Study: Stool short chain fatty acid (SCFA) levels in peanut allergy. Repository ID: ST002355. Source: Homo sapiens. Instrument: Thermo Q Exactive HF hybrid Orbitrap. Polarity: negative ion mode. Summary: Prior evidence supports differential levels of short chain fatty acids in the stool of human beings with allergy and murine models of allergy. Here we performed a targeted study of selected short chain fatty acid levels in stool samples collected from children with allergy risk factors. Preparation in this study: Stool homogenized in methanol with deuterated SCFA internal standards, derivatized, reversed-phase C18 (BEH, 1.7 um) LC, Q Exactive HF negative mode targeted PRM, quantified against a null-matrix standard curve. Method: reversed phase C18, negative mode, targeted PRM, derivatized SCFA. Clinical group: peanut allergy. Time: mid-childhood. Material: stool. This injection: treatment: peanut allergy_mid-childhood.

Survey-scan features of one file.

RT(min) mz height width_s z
8.01 376.152 4.9e4 6 1
8.03 228.125 5.7e4 4 -
8.04 349.972 5.6e4 4 -
8.04 325.004 4.5e4 4 -
8.04 245.002 4.1e4 11 -
8.04 360.001 3.3e4 4 -
8.05 288.103 1.5e6 4 1
8.05 487.199 3.8e5 3 1
8.05 339.100 2.4e5 4 1
8.05 327.033 9.8e4 4 -
8.05 262.082 9.1e4 3 -
8.05 323.084 5.8e4 3 -
8.05 224.213 4.7e4 2 -
8.05 317.004 3.1e4 4 -
8.05 225.107 9.1e7 4 1
8.05 261.084 7.5e6 4 1
8.05 271.113 1.0e6 4 1
8.05 226.104 9.3e5 4 1
8.05 451.222 4.7e5 3 1
8.05 321.998 4.7e5 5 1
8.05 308.998 1.4e5 61 -
8.05 343.043 1.1e5 4 -
8.05 325.993 6.8e4 5 -
8.05 332.027 6.7e4 3 -
8.05 323.006 6.1e4 4 -
8.05 212.995 3.4e4 10 -
8.05 264.078 3.0e4 3 -
8.05 313.124 2.7e4 3 -
8.05 253.011 2.7e4 4 -
8.06 293.095 2.3e5 4 1
8.06 370.030 1.4e5 4 -
8.06 438.018 1.4e5 4 1
8.06 323.075 6.1e4 4 -
8.06 315.139 5.4e4 3 -
8.06 329.028 5.3e4 2 -
8.06 182.101 3.1e4 3 -
8.07 403.113 3.0e4 4 -
8.07 224.101 3.4e5 4 -
8.07 258.065 1.1e5 3 -
8.07 351.969 3.7e4 4 -
8.08 296.145 4.5e4 3 -
8.08 260.078 3.9e4 3 -
8.08 222.088 1.4e6 3 1
8.09 260.062 3.4e4 3 -
8.09 285.084 3.3e4 4 -
8.10 207.836 9.6e4 2 -
8.11 255.822 3.0e4 4 -
8.11 265.851 2.7e4 7 -
8.11 167.836 1.1e5 3 -
8.12 169.833 7.8e4 3 -
8.12 171.831 3.0e4 2 -
8.12 257.819 3.0e4 3 -
8.13 229.132 1.6e5 4 1
8.13 362.173 2.7e4 3 -
8.14 254.061 3.8e5 4 1
8.14 225.044 5.8e4 2 -
8.14 290.037 4.5e4 4 -
8.15 211.000 7.0e4 57 -
8.15 226.171 3.9e4 2 -
8.15 276.992 1.3e5 62 -
8.15 291.008 1.3e5 77 -
8.15 228.994 6.6e4 43 -
8.15 275.016 5.6e4 81 -
8.15 166.014 4.7e4 1 -
8.15 212.979 2.9e4 2 -
8.15 355.020 2.7e4 2 -
8.15 286.996 2.5e4 57 -
8.16 351.969 3.5e4 4 -
8.16 193.009 2.6e4 68 -
8.16 325.004 4.7e4 4 -
8.16 349.972 4.7e4 5 -
8.17 327.033 8.4e4 4 -
8.17 332.027 5.7e4 3 -
8.17 224.213 2.8e4 4 -
8.17 225.107 7.6e7 4 1
8.17 261.084 6.2e6 4 1
8.17 288.103 1.4e6 4 1
8.17 451.222 4.2e5 3 1
8.17 487.199 3.0e5 3 1
8.17 293.095 1.8e5 4 1
8.17 370.030 1.7e5 4 1
8.17 343.043 1.2e5 4 -
8.17 438.017 1.1e5 4 1
8.17 262.082 7.5e4 4 -
8.17 323.084 7.0e4 3 -
8.17 325.993 5.9e4 5 -
8.17 287.033 3.7e4 6 -
8.17 152.046 3.2e4 3 -
8.17 264.078 3.2e4 3 -
8.17 334.025 3.2e4 4 -
8.17 182.101 2.6e4 3 -
8.18 271.113 1.1e6 4 1
8.18 226.104 7.2e5 4 1
8.18 321.998 3.9e5 5 1
8.18 339.100 2.6e5 4 1
8.18 323.006 7.5e4 4 -
8.18 323.075 7.1e4 4 -
8.18 360.001 5.2e4 3 -
8.18 257.006 4.0e4 48 -
8.18 198.999 3.1e4 35 -
8.18 336.993 2.8e4 3 -
8.18 317.004 2.8e4 4 -
8.18 403.113 2.7e4 4 -
8.18 220.913 2.7e4 5 -
8.18 253.955 2.5e4 75 -
8.18 448.204 6.1e4 3 -
8.18 315.139 4.3e4 4 -
8.18 329.028 4.1e4 3 -
8.18 484.180 4.0e4 3 -
8.18 180.923 3.7e4 27 -
8.18 289.032 2.6e4 25 -
8.18 260.078 2.5e4 3 -
8.19 258.065 5.1e5 4 1
8.19 224.101 2.0e5 4 -
8.19 222.088 7.4e6 4 1
8.19 403.101 1.6e5 3 1
8.19 223.086 9.1e4 3 -
8.19 268.094 8.8e4 3 -
8.20 285.084 1.4e5 4 1
8.20 178.815 3.4e4 7 -
8.21 318.979 4.7e4 4 -
8.21 225.166 1.3e5 1 -
8.21 320.977 3.8e4 4 -
8.22 458.144 8.6e4 2 1
8.22 225.178 4.2e4 2 -
8.22 232.764 3.9e4 5 -
8.22 234.761 2.9e4 4 -
8.22 176.817 2.7e4 15 -
8.23 230.766 3.3e4 16 -
8.25 322.160 2.7e4 4 -
8.27 257.819 3.8e4 60 -
8.30 325.095 3.4e5 3 1
8.30 228.160 3.9e4 5 -
8.34 209.833 4.1e4 61 -
8.35 205.839 1.3e5 61 -
8.35 195.810 2.7e4 54 -
8.38 316.198 8.6e4 3 1
8.42 322.160 2.6e4 4 1
8.42 417.117 1.0e5 3 1
8.55 265.851 2.8e4 62 -
8.57 167.836 1.8e5 58 -
8.57 169.833 1.6e5 58 -
8.57 207.836 1.2e5 61 -
8.57 173.829 2.6e4 58 -
8.57 171.831 6.3e4 46 -
8.57 255.822 4.0e4 60 -
8.57 230.986 2.7e4 26 -
8.60 379.234 3.0e4 15 -
8.61 222.052 6.7e4 3 1
8.64 456.128 2.7e4 3 1
8.64 387.106 5.2e5 3 1
8.65 310.160 9.0e4 3 1
8.65 423.083 4.7e4 3 1
8.70 347.244 6.8e4 3 1
8.71 198.093 3.1e4 3 -
8.79 294.982 4.5e4 48 -
8.80 351.193 7.4e4 3 1
8.80 361.776 3.3e4 4 -
8.80 305.187 2.8e4 2 -
8.81 363.774 4.8e4 4 -
8.81 365.771 2.9e4 3 -
8.81 165.978 1.8e5 3 1
8.81 267.873 5.0e4 3 -
8.82 263.878 3.2e5 3 1
8.82 205.009 3.1e4 60 -
8.85 262.992 2.7e4 18 -
8.90 322.141 1.1e5 3 1
8.93 293.007 1.5e5 32 1
8.93 401.122 1.2e5 3 1
8.93 228.990 1.2e5 29 -
8.93 231.006 6.4e4 24 -
8.93 274.996 3.8e4 43 -
8.93 206.988 3.0e4 51 -
8.93 166.014 2.9e4 1 -
8.93 237.035 2.8e4 70 -
8.96 215.129 2.4e5 5 1
8.97 266.115 5.1e5 3 1
9.01 171.831 5.2e4 11 -
9.05 347.244 4.4e4 3 1
9.11 245.161 3.9e5 3 1
9.11 244.154 5.2e4 3 -
9.12 171.980 1.6e5 3 1
9.12 247.001 1.4e5 35 -
9.17 487.238 3.1e4 3 1
9.17 236.104 1.3e6 3 1
9.17 183.004 1.6e5 3 1
9.17 299.100 4.6e4 3 -
9.18 272.081 7.6e4 3 1
9.18 171.831 4.0e4 2 -
9.20 234.761 3.1e4 10 -
9.21 245.227 4.7e5 4 1
9.22 346.047 5.2e4 5 -
9.22 337.057 3.5e4 5 -
9.22 260.997 2.6e4 14 -
9.22 262.992 2.6e4 10 -
9.22 390.083 1.4e5 4 1
9.22 343.128 5.7e4 3 -
9.22 380.055 4.1e4 4 -
9.22 307.051 3.6e4 4 -
9.23 313.148 2.4e5 4 1
9.23 458.071 1.2e5 4 1
9.23 347.086 9.2e4 4 -
9.23 326.989 8.0e4 49 -
9.23 343.138 6.2e4 4 -
9.23 341.045 4.2e4 4 -
9.23 352.080 4.0e4 5 -
9.23 335.193 3.9e4 4 -
9.23 349.081 3.4e4 4 -
9.23 309.154 2.7e4 4 -
9.24 245.160 8.0e7 4 1
9.24 281.137 6.5e6 4 1
9.24 308.156 1.7e6 4 1
9.24 291.166 1.7e6 4 1
9.24 246.158 7.9e5 4 1
9.24 491.329 5.9e5 3 1
9.24 342.051 3.5e5 5 1
9.24 282.128 2.9e5 3 -
9.24 363.097 1.7e5 4 1
9.24 490.323 1.5e5 3 -
9.24 343.060 8.3e4 4 -
9.24 370.026 4.9e4 4 -
9.24 345.057 4.8e4 4 -
9.24 358.148 4.2e4 4 -
9.24 312.142 4.1e4 4 -
9.24 372.023 4.1e4 4 -
9.24 200.998 2.8e4 6 -
9.25 244.154 1.0e7 4 -
9.25 280.131 7.7e5 3 -
9.25 242.177 4.4e5 3 1
9.25 307.150 2.5e5 4 -
9.25 359.154 2.4e5 4 1
9.25 290.160 2.2e5 4 -
9.25 279.125 1.1e5 3 -
9.25 282.135 6.3e4 3 -
9.25 289.154 3.8e4 3 -
9.25 306.144 3.2e4 4 -
9.25 333.177 2.8e4 3 -
9.25 320.998 2.7e4 3 -
9.25 489.316 2.6e4 2 -
9.25 334.998 2.5e4 4 -
9.25 267.006 2.5e4 4 -
9.26 243.148 1.2e6 4 -
9.26 343.043 3.9e4 4 -
9.26 221.004 3.4e4 91 -
9.26 337.013 3.0e4 19 -
9.26 288.992 2.7e4 4 -
9.26 242.142 1.8e5 4 -
9.26 293.089 4.3e4 1 -
9.26 241.136 2.9e4 3 -
9.27 230.766 3.2e4 6 -
9.27 307.022 4.5e4 62 -
9.30 207.836 9.8e4 14 -
9.30 272.081 8.0e4 4 1
9.30 236.104 1.3e6 4 1
9.31 299.100 4.4e4 3 -
9.33 171.831 4.5e4 4 -
9.35 409.091 4.4e4 3 -
9.36 215.930 3.1e4 3 -
9.36 217.928 2.7e4 3 -
9.36 342.214 2.7e4 5 -
9.38 167.836 1.4e5 11 -
9.38 331.080 1.1e5 3 1
9.38 255.822 3.4e4 12 -
9.39 171.831 4.5e4 3 -
9.40 257.819 3.2e4 13 -
9.41 265.851 2.7e4 14 -
9.42 169.833 1.3e5 10 -
9.43 427.101 5.7e4 3 1
9.43 171.831 4.7e4 3 -
9.44 300.099 1.9e5 3 1
9.47 239.054 1.2e5 2 -
9.48 339.019 2.9e4 2 -
9.48 336.993 3.5e4 6 -
9.49 337.091 4.9e4 4 -
9.49 378.919 3.7e4 5 -
9.49 308.114 3.3e4 5 -
9.49 353.116 2.7e5 4 1
9.49 297.128 9.1e4 4 1
9.49 343.044 4.1e4 3 -
9.49 225.015 2.9e4 20 -
9.50 275.100 6.9e6 3 1
9.50 285.129 1.7e6 4 1
9.50 240.120 8.5e5 4 1
9.50 479.253 6.6e5 3 1
9.50 276.097 7.3e4 3 -
9.50 337.100 7.0e4 3 -
9.50 337.022 6.9e4 4 -
9.50 329.155 5.3e4 3 -
9.50 363.988 5.1e4 5 -
9.50 346.042 4.3e4 4 -
9.50 289.012 4.3e4 7 -
9.50 278.094 3.6e4 2 -
9.50 327.139 3.5e4 3 -
9.50 239.123 8.5e7 4 1
9.50 302.119 1.7e6 4 1
9.50 336.014 3.7e5 5 -
9.50 338.012 2.5e5 5 1
9.50 307.110 2.4e5 4 -
9.50 357.059 1.8e5 4 1
9.50 384.046 1.6e5 4 1
9.50 374.017 4.1e4 4 -
9.50 365.985 3.8e4 4 -
9.50 376.986 2.6e4 6 -
9.51 238.117 3.9e5 3 -
9.51 452.033 1.2e5 4 1
9.51 341.048 1.1e5 5 -
9.51 255.026 5.7e4 83 -
9.51 274.094 4.9e4 3 -
9.51 481.141 2.6e4 3 -
9.52 331.020 2.8e4 5 -
9.52 358.995 8.5e4 55 -
9.52 337.017 3.2e4 4 -
9.53 307.003 3.8e4 10 -
9.53 236.104 1.6e6 3 1
9.53 272.081 1.1e5 4 -
9.53 274.078 3.9e4 4 -
9.53 317.007 2.5e4 7 -
9.53 299.100 3.8e4 3 -
9.53 282.110 2.7e4 3 -
9.54 252.924 5.1e4 4 -
9.54 232.985 4.0e4 15 -
9.54 176.817 2.8e4 9 -
9.55 250.927 9.0e4 4 -
9.55 167.836 8.3e4 2 -
9.55 232.764 3.8e4 10 -
9.56 278.991 4.3e4 16 -
9.57 266.131 3.2e4 3 -
9.57 256.073 5.5e4 3 -
9.57 312.137 4.0e4 3 -
9.63 171.831 5.1e4 11 -
9.64 279.007 8.7e4 15 -
9.73 171.831 3.9e4 3 -
9.74 192.041 9.6e4 3 1
9.77 257.082 1.4e5 3 1
9.77 222.052 7.4e4 3 -
9.77 248.996 2.7e4 33 -
9.80 171.831 4.4e4 6 -
9.81 171.980 3.2e5 3 1
9.82 390.168 4.1e4 3 1
9.85 246.981 1.1e5 14 -
9.85 171.831 4.2e4 3 -
9.86 270.089 1.8e6 3 1
9.86 306.065 1.1e5 3 1
9.86 333.084 8.3e4 3 1
9.86 366.979 2.8e4 3 -
9.88 171.831 4.8e4 2 -
9.92 171.831 4.2e4 3 -
9.96 229.144 5.3e4 3 1
9.96 171.831 4.5e4 5 -
9.99 340.824 5.2e4 4 -
10.00 322.998 2.7e4 8 -
10.03 188.951 8.9e4 12 1
10.04 414.117 5.2e4 3 1
10.04 210.096 5.0e4 5 -
10.05 171.831 4.4e4 4 -
10.06 344.979 3.4e4 7 -
10.06 217.928 3.4e4 3 -
10.06 215.930 3.0e4 4 -
10.06 443.096 3.7e4 3 -
10.07 265.148 1.1e5 19 -
10.07 305.119 7.2e4 3 1
10.07 351.124 5.7e4 3 1
10.08 164.046 3.2e6 4 1
10.08 210.052 3.9e5 3 1
10.08 200.023 2.1e5 3 1
10.09 165.043 3.6e4 3 -
10.09 325.013 9.9e4 14 -
10.10 264.992 3.8e5 11 -
10.10 238.995 7.8e4 10 -
10.10 264.056 4.1e4 3 -
10.11 379.080 5.4e4 3 1
10.14 171.831 4.2e4 8 -
10.14 260.997 3.1e4 11 -
10.17 310.997 1.7e5 15 1
10.20 206.057 3.6e5 3 1
10.20 171.831 4.4e4 4 -
10.23 171.831 4.3e4 2 -
10.25 216.966 1.9e6 3 1
10.27 296.998 1.6e5 7 -
10.28 305.082 6.1e4 3 1
10.28 166.050 3.3e4 21 -
10.31 171.831 4.5e4 6 -
10.34 262.913 7.2e4 3 -
10.34 215.051 2.7e4 5 -
10.35 171.831 4.6e4 1 -
10.36 355.004 3.3e4 31 -
10.36 298.157 2.9e4 48 -
10.37 486.236 4.8e4 3 1
10.37 440.231 3.1e4 2 -
10.38 171.831 4.6e4 2 -
10.38 217.144 3.6e4 9 -
10.40 171.831 4.1e4 1 -
10.40 420.168 3.7e4 3 1
10.41 329.234 3.6e4 3 -
10.43 471.243 9.7e4 3 1
10.44 171.831 4.4e4 3 -
10.47 171.831 4.2e4 4 -
10.52 281.003 3.2e4 8 -
10.53 278.987 3.8e4 10 -
10.54 171.831 4.8e4 3 -
